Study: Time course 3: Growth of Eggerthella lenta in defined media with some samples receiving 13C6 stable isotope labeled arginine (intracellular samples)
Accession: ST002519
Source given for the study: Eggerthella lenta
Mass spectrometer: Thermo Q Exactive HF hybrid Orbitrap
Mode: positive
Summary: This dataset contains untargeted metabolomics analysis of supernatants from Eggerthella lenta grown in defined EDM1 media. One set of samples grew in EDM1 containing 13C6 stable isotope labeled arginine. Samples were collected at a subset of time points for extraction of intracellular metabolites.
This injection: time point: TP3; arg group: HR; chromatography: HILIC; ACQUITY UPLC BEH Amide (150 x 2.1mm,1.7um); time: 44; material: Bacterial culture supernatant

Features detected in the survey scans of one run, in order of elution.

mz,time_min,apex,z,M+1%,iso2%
215.036,6.17,4.0e4,-,-,-
221.170,6.18,4.3e5,2,21,-
156.102,6.18,3.7e4,-,-,-
73.076,6.18,3.5e5,-,-,-
314.850,6.18,9.0e4,-,-,-
76.039,6.19,6.8e4,-,-,-
217.083,6.19,3.4e4,-,-,-
196.187,6.20,5.9e4,-,-,-
445.636,6.22,9.3e4,3,76,-
214.063,6.23,7.3e4,-,-,-
199.157,6.23,6.7e4,-,-,-
351.195,6.23,4.0e4,-,-,-
198.196,6.25,7.4e4,-,-,-
244.156,6.25,5.5e4,-,-,-
233.122,6.25,5.2e4,-,-,-
158.035,6.25,4.4e4,-,-,-
215.105,6.26,1.1e5,-,-,-
101.079,6.26,1.1e5,-,-,-
207.113,6.26,9.6e4,-,-,-
214.312,6.26,4.0e4,-,-,-
320.884,6.26,4.0e4,-,-,-
287.218,6.27,3.4e5,-,-,-
196.178,6.27,2.1e5,-,-,-
215.103,6.27,1.2e5,-,-,-
64.016,6.27,5.0e4,-,-,-
286.215,6.27,4.0e4,-,-,-
145.105,6.27,3.5e4,-,-,-
90.055,6.28,3.6e5,-,-,-
196.180,6.28,2.0e5,-,-,-
125.107,6.28,1.3e5,-,-,-
150.058,6.28,1.2e5,-,-,-
214.041,6.28,5.3e4,-,-,-
628.383,6.28,4.5e4,-,-,-
106.050,6.28,3.9e4,-,-,-
88.095,6.29,1.6e5,-,-,-
214.138,6.29,6.5e4,-,-,-
330.916,6.29,3.7e4,-,-,-
198.177,6.30,2.6e5,-,-,-
214.029,6.30,2.3e5,-,-,-
130.086,6.30,1.7e5,-,-,-
226.192,6.30,6.4e4,-,-,-
168.920,6.30,3.5e4,-,-,-
213.208,6.31,9.3e4,-,-,-
261.127,6.31,7.8e4,-,-,-
214.205,6.31,5.2e4,-,-,-
200.074,6.31,5.1e4,-,-,-
216.074,6.32,4.8e4,-,-,-
141.961,6.32,4.5e4,-,-,-
60.045,6.33,3.4e5,-,-,-
106.086,6.33,1.0e5,-,-,-
217.098,6.33,7.1e4,-,-,-
78.042,6.33,4.5e4,-,-,-
214.148,6.34,3.3e5,-,-,-
214.977,6.34,9.9e4,-,-,-
119.086,6.34,6.8e4,-,-,-
196.221,6.34,6.7e4,-,-,-
562.344,6.34,5.5e4,-,-,-
94.065,6.34,4.4e4,-,-,-
87.094,6.35,5.2e4,-,-,-
215.104,6.36,1.1e5,-,-,-
150.058,6.36,1.0e5,-,-,-
298.186,6.36,6.7e4,-,-,-
270.155,6.37,1.8e5,-,-,-
158.024,6.37,1.4e5,-,-,-
253.128,6.37,1.2e5,-,-,-
77.037,6.37,7.7e4,-,-,-
136.097,6.37,4.9e4,-,-,-
173.128,6.38,1.7e5,-,-,-
118.067,6.38,6.7e4,-,-,-
87.093,6.38,6.4e4,-,-,-
92.037,6.40,3.0e5,-,-,-
213.868,6.40,4.0e4,-,-,-
320.884,6.40,3.4e4,-,-,-
70.065,6.41,4.0e5,-,-,-
214.070,6.41,3.5e5,-,-,-
95.049,6.41,2.0e5,-,-,-
214.029,6.41,2.0e5,-,-,-
106.086,6.41,1.9e5,-,-,-
90.091,6.41,5.2e4,-,-,-
273.254,6.41,3.9e4,-,-,-
85.076,6.42,1.9e5,-,-,-
214.971,6.42,1.5e5,-,-,-
86.060,6.42,1.5e5,-,-,-
214.119,6.42,1.4e5,-,-,-
234.115,6.42,5.5e4,-,-,-
142.098,6.42,4.7e4,-,-,-
196.943,6.42,3.6e4,-,-,-
101.107,6.43,4.0e5,-,-,-
60.064,6.43,2.0e5,-,-,-
120.066,6.43,1.7e5,-,-,-
196.178,6.43,1.6e5,-,-,-
160.031,6.43,3.5e4,-,-,-
73.076,6.44,3.6e5,-,-,-
214.123,6.44,5.8e4,-,-,-
206.067,6.44,4.1e4,-,-,-
214.051,6.46,5.3e4,-,-,-
214.210,6.46,4.0e4,-,-,-
215.076,6.46,4.0e4,-,-,-
214.126,6.47,5.4e4,-,-,-
233.122,6.47,5.1e4,-,-,-
